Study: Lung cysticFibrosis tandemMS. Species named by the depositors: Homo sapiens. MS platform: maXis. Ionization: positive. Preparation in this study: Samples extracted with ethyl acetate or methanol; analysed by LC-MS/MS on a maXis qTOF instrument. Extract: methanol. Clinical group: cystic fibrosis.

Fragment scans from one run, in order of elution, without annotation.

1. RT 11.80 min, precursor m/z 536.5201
[105.073 | 6; 158.960 | 7; 161.013 | 6; 197.978 | 6; 218.917 | 6; 228.107 | 6; 236.237 | 6; 244.960 | 6; 250.254 | 16; 251.252 | 6; 252.266 | 6; 257.101 | 6; 262.253 | 100; 263.255 | 41; 264.270 | 6; 265.964 | 15; 280.262 | 11; 294.948 | 6; 325.189 | 6; 336.935 | 6; 344.751 | 7; 400.998 | 6; 402.957 | 6; 404.340 | 6; 404.904 | 6; 467.231 | 6; 500.478 | 21; 504.320 | 6; 518.492 | 90; 519.500 | 25; 520.498 | 15; 532.285 | 8; 532.804 | 6; 533.343 | 7; 534.404 | 6]

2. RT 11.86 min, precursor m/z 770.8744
[122.093 | 13; 133.868 | 13; 135.120 | 17; 146.977 | 13; 155.143 | 15; 184.074 | 14; 193.866 | 15; 226.951 | 100; 255.007 | 13; 265.977 | 27; 270.982 | 15; 294.935 | 12; 296.960 | 13; 300.989 | 15; 303.191 | 13; 355.918 | 17; 362.846 | 18; 362.928 | 21; 396.945 | 15; 430.914 | 32; 446.170 | 13; 456.321 | 15; 465.392 | 15; 469.933 | 17; 498.900 | 64; 540.894 | 13; 566.891 | 71; 571.968 | 14; 575.480 | 15; 634.881 | 33; 647.572 | 14; 702.248 | 14; 705.958 | 17; 767.522 | 15; 767.627 | 13; 768.512 | 15]

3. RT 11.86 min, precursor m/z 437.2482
[129.988 | 72; 141.091 | 72; 146.136 | 78; 184.886 | 55; 233.110 | 67; 239.157 | 91; 300.971 | 57; 363.123 | 78; 369.078 | 61; 371.158 | 81; 372.993 | 67; 381.299 | 61; 389.120 | 67; 395.267 | 61; 406.327 | 64; 418.292 | 54; 428.468 | 57; 433.814 | 63; 434.199 | 61; 434.730 | 78; 435.153 | 64; 435.223 | 100; 435.274 | 63; 435.328 | 54]

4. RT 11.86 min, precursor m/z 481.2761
[101.970 | 63; 177.048 | 65; 178.119 | 77; 179.124 | 94; 209.115 | 80; 226.946 | 68; 265.955 | 55; 275.163 | 85; 283.171 | 80; 289.175 | 63; 292.350 | 57; 309.214 | 60; 314.664 | 69; 335.170 | 57; 348.982 | 63; 380.849 | 72; 397.183 | 80; 408.218 | 66; 430.233 | 78; 437.697 | 86; 438.333 | 55; 440.198 | 68; 441.300 | 86; 442.291 | 100; 442.333 | 72; 468.139 | 75; 474.306 | 68; 478.227 | 71; 479.160 | 78; 479.210 | 57; 479.493 | 62]

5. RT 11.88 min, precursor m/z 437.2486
[127.112 | 37; 135.007 | 43; 143.000 | 32; 149.024 | 95; 162.998 | 42; 173.083 | 34; 179.803 | 35; 188.103 | 40; 194.819 | 52; 239.874 | 45; 257.925 | 34; 261.262 | 31; 265.949 | 30; 277.190 | 51; 279.094 | 29; 301.171 | 48; 304.967 | 39; 306.313 | 39; 314.684 | 43; 314.766 | 34; 345.198 | 29; 346.222 | 49; 379.189 | 34; 381.322 | 41; 393.208 | 37; 434.294 | 31; 435.174 | 35; 435.203 | 39; 435.235 | 100; 435.381 | 62]

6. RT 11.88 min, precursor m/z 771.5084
[158.964 | 36; 163.146 | 17; 164.003 | 15; 165.019 | 18; 184.070 | 16; 200.841 | 15; 217.104 | 33; 226.952 | 100; 227.954 | 15; 258.059 | 16; 265.965 | 48; 270.965 | 15; 271.155 | 16; 294.941 | 15; 300.964 | 15; 305.217 | 18; 362.923 | 23; 385.045 | 15; 430.912 | 54; 431.914 | 24; 444.788 | 21; 498.898 | 34; 499.909 | 18; 517.939 | 15; 531.960 | 16; 550.407 | 15; 566.891 | 46; 586.966 | 16; 634.877 | 54; 688.388 | 15; 701.879 | 17; 702.854 | 28; 703.345 | 15; 708.443 | 15; 768.404 | 17; 769.469 | 24]

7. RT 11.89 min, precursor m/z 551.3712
[122.100 | 42; 165.016 | 38; 186.086 | 38; 209.043 | 35; 240.019 | 32; 242.919 | 37; 243.083 | 37; 245.122 | 33; 265.963 | 52; 270.972 | 43; 271.155 | 31; 281.940 | 32; 285.082 | 33; 294.367 | 38; 298.349 | 31; 307.973 | 31; 311.299 | 32; 331.182 | 44; 332.175 | 31; 418.919 | 32; 427.250 | 34; 463.364 | 37; 464.182 | 32; 475.420 | 36; 481.261 | 100; 484.008 | 31; 485.287 | 42; 493.239 | 39; 520.328 | 54; 538.851 | 36; 548.835 | 32; 549.220 | 43; 549.288 | 69; 549.351 | 58; 549.488 | 43; 549.614 | 37]

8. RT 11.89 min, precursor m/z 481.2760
[112.074 | 30; 129.990 | 39; 141.027 | 45; 171.058 | 31; 173.097 | 38; 188.100 | 28; 188.226 | 32; 226.944 | 42; 247.214 | 33; 272.086 | 40; 283.278 | 33; 365.310 | 29; 373.185 | 35; 381.361 | 39; 396.355 | 27; 415.278 | 32; 416.962 | 32; 433.350 | 32; 440.982 | 34; 441.299 | 100; 441.372 | 43; 442.312 | 28; 445.762 | 35; 461.300 | 33; 473.838 | 33; 475.984 | 34; 478.291 | 35; 479.214 | 29; 479.276 | 27; 479.410 | 47; 479.497 | 29]

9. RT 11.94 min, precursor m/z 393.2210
[149.019 | 50; 150.029 | 55; 151.096 | 70; 180.135 | 54; 227.195 | 72; 244.118 | 66; 249.069 | 80; 249.254 | 55; 260.125 | 61; 291.049 | 47; 299.844 | 65; 307.223 | 47; 319.798 | 64; 325.839 | 92; 343.080 | 76; 349.232 | 62; 349.273 | 54; 351.142 | 57; 360.818 | 69; 371.266 | 77; 388.658 | 47; 391.099 | 81; 391.163 | 100]

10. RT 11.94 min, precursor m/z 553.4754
[118.840 | 5; 168.095 | 6; 186.089 | 6; 197.973 | 5; 199.097 | 5; 250.966 | 5; 259.115 | 5; 265.960 | 9; 270.982 | 5; 303.130 | 5; 311.924 | 4; 315.133 | 6; 326.216 | 5; 334.271 | 5; 347.958 | 6; 352.890 | 12; 371.228 | 6; 382.307 | 5; 416.114 | 6; 420.884 | 7; 421.354 | 4; 441.276 | 8; 451.274 | 6; 482.268 | 5; 519.367 | 6; 519.848 | 6; 550.422 | 5; 550.626 | 11; 551.257 | 5; 551.303 | 5; 551.355 | 100; 551.462 | 5; 551.513 | 5; 551.570 | 9; 551.632 | 16; 551.838 | 10]

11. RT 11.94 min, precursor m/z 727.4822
[184.073 | 100; 211.206 | 42; 226.958 | 36; 265.958 | 32; 268.962 | 28; 273.177 | 34; 277.035 | 32; 356.985 | 28; 362.922 | 66; 369.956 | 29; 381.300 | 28; 392.010 | 41; 394.219 | 35; 395.204 | 28; 425.320 | 34; 458.939 | 30; 468.350 | 30; 469.272 | 30; 509.287 | 37; 538.265 | 30; 545.448 | 34; 583.964 | 34; 593.924 | 40; 598.320 | 33; 600.414 | 40; 628.183 | 33; 647.433 | 33; 648.431 | 40; 657.366 | 29; 658.641 | 38; 663.398 | 30; 685.432 | 63; 686.440 | 29; 711.617 | 34; 725.398 | 51; 725.665 | 29]

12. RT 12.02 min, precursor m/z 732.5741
[158.965 | 8; 160.123 | 6; 179.148 | 10; 184.073 | 100; 185.076 | 15; 226.952 | 10; 227.960 | 8; 265.962 | 10; 309.981 | 6; 313.282 | 10; 321.194 | 7; 365.192 | 6; 392.188 | 7; 401.342 | 6; 484.928 | 5; 526.518 | 6; 537.485 | 6; 585.604 | 6; 593.841 | 6; 596.924 | 6; 615.241 | 5; 624.837 | 6; 637.371 | 6; 655.693 | 7; 662.901 | 7; 667.540 | 6; 697.538 | 7; 718.423 | 8; 726.393 | 8; 728.465 | 11; 728.647 | 5; 729.516 | 10; 729.684 | 5; 730.410 | 6; 730.531 | 10; 730.570 | 6]

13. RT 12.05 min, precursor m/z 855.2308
[96.069 | 60; 158.962 | 58; 200.067 | 72; 226.952 | 63; 281.059 | 79; 296.265 | 58; 297.081 | 58; 299.069 | 59; 303.022 | 77; 357.071 | 67; 362.934 | 56; 371.101 | 100; 372.114 | 62; 373.095 | 60; 377.966 | 81; 430.915 | 62; 441.296 | 79; 443.288 | 58; 491.090 | 63; 524.220 | 62; 547.820 | 90; 579.362 | 71; 613.998 | 64; 714.677 | 72; 719.866 | 67; 730.442 | 60; 756.594 | 72; 783.540 | 58; 786.907 | 56; 805.505 | 68; 818.208 | 58; 832.778 | 69; 851.549 | 60; 852.688 | 64; 853.577 | 82; 853.718 | 62]

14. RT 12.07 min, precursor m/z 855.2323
[184.074 | 32; 226.950 | 51; 266.998 | 30; 281.047 | 25; 281.126 | 26; 285.006 | 37; 286.016 | 27; 299.063 | 29; 355.069 | 76; 356.070 | 85; 357.077 | 25; 358.067 | 31; 359.031 | 37; 370.929 | 31; 371.097 | 41; 372.099 | 46; 373.098 | 100; 374.098 | 79; 429.081 | 36; 431.089 | 31; 445.123 | 27; 446.119 | 51; 447.116 | 76; 448.114 | 31; 449.123 | 30; 503.115 | 30; 505.107 | 36; 520.155 | 27; 578.132 | 32; 595.166 | 27; 758.982 | 23; 851.324 | 24; 851.713 | 35; 852.245 | 32; 853.250 | 25; 853.573 | 34]

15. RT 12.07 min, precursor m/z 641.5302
[108.084 | 5; 209.190 | 6; 230.117 | 5; 243.947 | 6; 245.070 | 6; 264.260 | 5; 282.245 | 6; 302.101 | 5; 306.227 | 5; 337.272 | 9; 339.292 | 4; 352.907 | 6; 371.144 | 5; 401.952 | 5; 405.093 | 4; 413.250 | 5; 440.954 | 4; 474.822 | 4; 484.815 | 4; 489.460 | 7; 504.978 | 5; 513.134 | 5; 572.292 | 5; 575.695 | 4; 577.994 | 5; 590.400 | 4; 605.906 | 5; 608.563 | 5; 619.615 | 6; 626.584 | 5; 637.196 | 6; 639.336 | 5; 639.406 | 100; 639.476 | 5; 639.543 | 5; 639.952 | 5]

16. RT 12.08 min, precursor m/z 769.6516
[109.100 | 48; 158.974 | 58; 184.075 | 46; 193.146 | 51; 210.990 | 53; 226.952 | 70; 240.967 | 42; 265.252 | 54; 362.932 | 76; 401.876 | 43; 404.133 | 43; 410.247 | 42; 430.909 | 100; 479.137 | 51; 491.514 | 64; 493.443 | 46; 498.898 | 87; 513.384 | 44; 515.403 | 47; 535.343 | 42; 545.467 | 41; 567.870 | 43; 577.516 | 51; 583.887 | 42; 590.777 | 60; 596.472 | 42; 597.478 | 42; 604.541 | 41; 627.296 | 49; 634.066 | 47; 634.873 | 60; 738.087 | 46; 756.556 | 46; 766.523 | 46; 767.527 | 71; 767.718 | 53]

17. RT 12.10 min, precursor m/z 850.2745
[147.064 | 28; 150.058 | 16; 223.064 | 29; 225.066 | 16; 226.950 | 21; 263.057 | 16; 266.998 | 40; 267.998 | 25; 281.049 | 37; 285.011 | 23; 299.066 | 31; 341.012 | 34; 342.021 | 17; 343.025 | 19; 355.069 | 100; 356.068 | 43; 357.067 | 35; 359.030 | 35; 361.034 | 17; 371.102 | 37; 372.098 | 19; 373.096 | 19; 374.110 | 18; 416.021 | 16; 429.094 | 19; 443.247 | 15; 445.125 | 34; 446.126 | 15; 447.115 | 39; 503.105 | 17; 519.155 | 32; 576.412 | 16; 634.888 | 15; 799.987 | 15; 846.626 | 18; 847.667 | 20]

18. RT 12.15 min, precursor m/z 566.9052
[148.151 | 13; 158.964 | 38; 159.969 | 11; 161.966 | 14; 162.088 | 11; 162.996 | 14; 226.952 | 100; 227.961 | 12; 230.928 | 9; 233.138 | 10; 264.271 | 9; 294.939 | 30; 304.978 | 18; 310.310 | 11; 334.679 | 11; 353.202 | 10; 362.925 | 73; 363.165 | 10; 378.040 | 11; 412.276 | 9; 429.210 | 10; 430.917 | 75; 431.920 | 10; 447.259 | 10; 458.935 | 10; 459.016 | 9; 478.275 | 9; 498.898 | 12; 499.325 | 12; 525.597 | 11; 556.412 | 10; 563.323 | 10; 564.560 | 11; 564.797 | 11; 565.211 | 14; 565.371 | 12]

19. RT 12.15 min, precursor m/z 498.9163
[156.984 | 5; 158.965 | 11; 175.013 | 9; 193.077 | 5; 226.952 | 100; 227.957 | 5; 231.092 | 6; 265.972 | 5; 289.185 | 6; 291.980 | 5; 294.934 | 12; 295.088 | 5; 362.926 | 24; 363.927 | 6; 369.272 | 5; 371.232 | 6; 375.198 | 6; 399.235 | 5; 412.171 | 5; 428.296 | 6; 429.161 | 5; 430.912 | 5; 431.910 | 6; 437.227 | 6; 458.948 | 6; 458.980 | 6; 463.776 | 6; 468.294 | 6; 496.249 | 10; 496.359 | 6; 496.419 | 6; 496.834 | 7; 497.020 | 6; 497.197 | 5; 497.230 | 14; 497.345 | 6]

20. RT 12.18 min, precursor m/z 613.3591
[135.000 | 51; 140.959 | 44; 165.011 | 43; 198.046 | 46; 226.946 | 100; 236.990 | 44; 257.242 | 61; 278.032 | 55; 299.052 | 64; 331.983 | 49; 338.946 | 63; 354.160 | 48; 363.138 | 51; 375.086 | 58; 433.151 | 52; 445.212 | 48; 463.806 | 52; 475.941 | 48; 479.058 | 44; 479.184 | 51; 480.191 | 44; 485.230 | 56; 525.159 | 58; 535.807 | 66; 547.517 | 46; 553.305 | 51; 566.410 | 44; 566.893 | 53; 573.377 | 45; 588.969 | 62; 597.025 | 49; 610.402 | 62; 610.567 | 47; 610.891 | 51; 611.181 | 46; 611.452 | 48]

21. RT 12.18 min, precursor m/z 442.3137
[94.972 | 53; 99.044 | 43; 129.969 | 52; 129.988 | 38; 133.082 | 31; 151.970 | 31; 165.093 | 39; 173.086 | 44; 197.967 | 30; 217.107 | 39; 239.930 | 57; 274.135 | 45; 275.110 | 100; 284.783 | 32; 306.899 | 37; 307.160 | 38; 315.179 | 42; 318.160 | 36; 323.834 | 30; 341.188 | 42; 372.977 | 32; 385.350 | 38; 397.254 | 26; 399.246 | 76; 400.251 | 42; 439.242 | 30; 440.239 | 38; 440.285 | 32; 440.507 | 38]

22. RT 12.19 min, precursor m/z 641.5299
[107.968 | 5; 122.097 | 5; 126.979 | 5; 158.962 | 6; 170.094 | 7; 172.093 | 5; 196.972 | 5; 200.100 | 5; 209.035 | 6; 216.920 | 6; 226.952 | 19; 233.128 | 6; 237.155 | 6; 243.018 | 5; 266.962 | 5; 295.313 | 6; 339.287 | 5; 349.164 | 5; 368.041 | 7; 375.200 | 6; 435.232 | 6; 438.879 | 6; 459.829 | 5; 469.194 | 5; 505.861 | 6; 543.498 | 6; 553.302 | 6; 556.210 | 5; 576.499 | 6; 577.572 | 5; 610.847 | 5; 637.225 | 5; 638.350 | 5; 638.386 | 6; 639.403 | 100; 639.591 | 5]

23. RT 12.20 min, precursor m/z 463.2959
[120.990 | 12; 149.023 | 20; 156.081 | 10; 226.955 | 13; 250.166 | 10; 256.958 | 10; 300.057 | 9; 325.020 | 8; 337.132 | 25; 340.329 | 9; 375.282 | 10; 389.721 | 13; 392.191 | 14; 392.849 | 12; 394.215 | 10; 395.201 | 10; 401.325 | 10; 419.269 | 8; 419.316 | 8; 442.484 | 8; 452.276 | 14; 460.307 | 11; 460.337 | 10; 460.431 | 10; 461.096 | 10; 461.157 | 10; 461.264 | 11; 461.320 | 10; 463.298 | 100]

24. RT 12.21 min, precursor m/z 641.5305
[127.114 | 6; 129.992 | 9; 183.169 | 5; 191.130 | 5; 199.094 | 5; 205.200 | 6; 213.078 | 5; 236.989 | 6; 265.290 | 6; 265.963 | 6; 286.909 | 6; 385.381 | 5; 401.935 | 6; 402.948 | 5; 415.067 | 5; 422.895 | 5; 430.930 | 7; 431.921 | 5; 436.941 | 6; 440.946 | 5; 447.908 | 5; 459.219 | 7; 507.416 | 6; 557.472 | 5; 570.324 | 5; 570.493 | 6; 571.310 | 5; 573.328 | 5; 591.360 | 5; 613.331 | 6; 632.712 | 5; 637.706 | 5; 639.405 | 100; 639.493 | 14; 639.707 | 5; 639.843 | 5]

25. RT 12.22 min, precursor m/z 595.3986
[129.990 | 23; 151.967 | 24; 158.961 | 32; 172.111 | 31; 173.078 | 39; 217.107 | 25; 218.916 | 23; 226.950 | 63; 227.956 | 24; 243.117 | 26; 284.300 | 30; 294.934 | 43; 327.337 | 29; 339.041 | 27; 358.904 | 27; 392.924 | 23; 395.068 | 31; 406.956 | 26; 420.886 | 26; 441.262 | 30; 449.909 | 28; 457.234 | 22; 462.970 | 22; 476.205 | 23; 509.255 | 28; 509.331 | 28; 525.286 | 100; 526.283 | 44; 529.461 | 24; 529.814 | 25; 531.266 | 23; 535.513 | 27; 547.367 | 24; 549.837 | 28; 572.676 | 27; 577.346 | 23]

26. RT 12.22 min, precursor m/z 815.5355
[129.987 | 60; 146.984 | 100; 208.103 | 61; 215.194 | 60; 226.952 | 79; 227.968 | 63; 268.097 | 53; 268.961 | 58; 270.984 | 78; 296.946 | 49; 353.916 | 49; 363.046 | 48; 372.977 | 54; 379.901 | 48; 391.214 | 47; 409.323 | 59; 417.905 | 57; 428.945 | 49; 430.919 | 47; 437.238 | 64; 463.201 | 47; 471.934 | 52; 474.933 | 50; 515.894 | 54; 546.465 | 55; 564.469 | 49; 606.634 | 50; 744.878 | 59; 746.869 | 57; 752.422 | 64; 757.659 | 51; 776.636 | 55; 801.031 | 55; 812.605 | 58; 812.662 | 53; 813.623 | 52]

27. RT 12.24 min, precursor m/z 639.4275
[129.985 | 32; 158.965 | 35; 253.211 | 33; 264.135 | 44; 264.270 | 68; 265.264 | 60; 266.283 | 37; 288.143 | 42; 294.944 | 47; 339.294 | 37; 392.214 | 33; 430.911 | 38; 437.875 | 33; 459.245 | 33; 472.894 | 34; 485.273 | 42; 492.677 | 40; 507.322 | 36; 551.247 | 33; 553.313 | 34; 562.321 | 35; 569.310 | 100; 570.321 | 43; 583.866 | 42; 597.088 | 38; 601.329 | 33; 617.912 | 41; 619.432 | 40; 619.608 | 34; 622.669 | 34; 636.406 | 38; 636.507 | 33; 636.597 | 35; 637.378 | 35; 637.444 | 34; 637.641 | 33]

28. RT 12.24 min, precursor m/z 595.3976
[127.147 | 53; 156.076 | 46; 185.891 | 40; 197.195 | 44; 224.816 | 44; 226.949 | 100; 228.158 | 50; 243.114 | 40; 265.961 | 45; 266.283 | 39; 295.194 | 41; 322.086 | 40; 331.164 | 41; 334.951 | 39; 362.929 | 62; 365.910 | 49; 410.193 | 53; 419.346 | 42; 421.259 | 40; 436.415 | 55; 447.982 | 40; 460.926 | 39; 507.250 | 50; 509.274 | 79; 525.235 | 39; 525.296 | 100; 526.288 | 44; 526.860 | 49; 529.374 | 44; 530.872 | 44; 533.346 | 43; 547.335 | 46; 590.712 | 40; 593.358 | 45]

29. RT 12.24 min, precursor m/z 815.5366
[124.894 | 17; 146.980 | 17; 184.075 | 18; 200.960 | 23; 206.025 | 27; 216.922 | 17; 226.951 | 100; 232.897 | 18; 265.958 | 16; 267.053 | 17; 294.941 | 20; 325.067 | 24; 362.925 | 21; 373.161 | 18; 381.120 | 23; 383.072 | 24; 430.917 | 19; 445.128 | 18; 469.922 | 18; 474.960 | 19; 481.228 | 18; 515.889 | 16; 585.896 | 23; 611.835 | 16; 632.457 | 21; 642.513 | 18; 677.552 | 17; 677.863 | 17; 739.675 | 20; 744.845 | 18; 749.506 | 17; 772.611 | 18; 796.730 | 22; 811.324 | 17; 811.592 | 20; 813.671 | 17]

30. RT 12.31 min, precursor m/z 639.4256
[123.942 | 40; 129.990 | 50; 158.968 | 55; 198.977 | 42; 219.778 | 48; 226.949 | 74; 227.957 | 83; 243.121 | 47; 265.097 | 66; 283.261 | 50; 289.185 | 53; 310.317 | 46; 326.080 | 42; 327.224 | 43; 335.178 | 39; 369.310 | 47; 413.303 | 39; 432.924 | 45; 432.957 | 40; 433.077 | 42; 437.115 | 46; 498.898 | 54; 502.874 | 48; 512.368 | 46; 530.613 | 41; 533.481 | 52; 553.296 | 51; 555.221 | 57; 569.314 | 71; 637.151 | 50; 637.311 | 41; 637.357 | 100; 637.523 | 44]
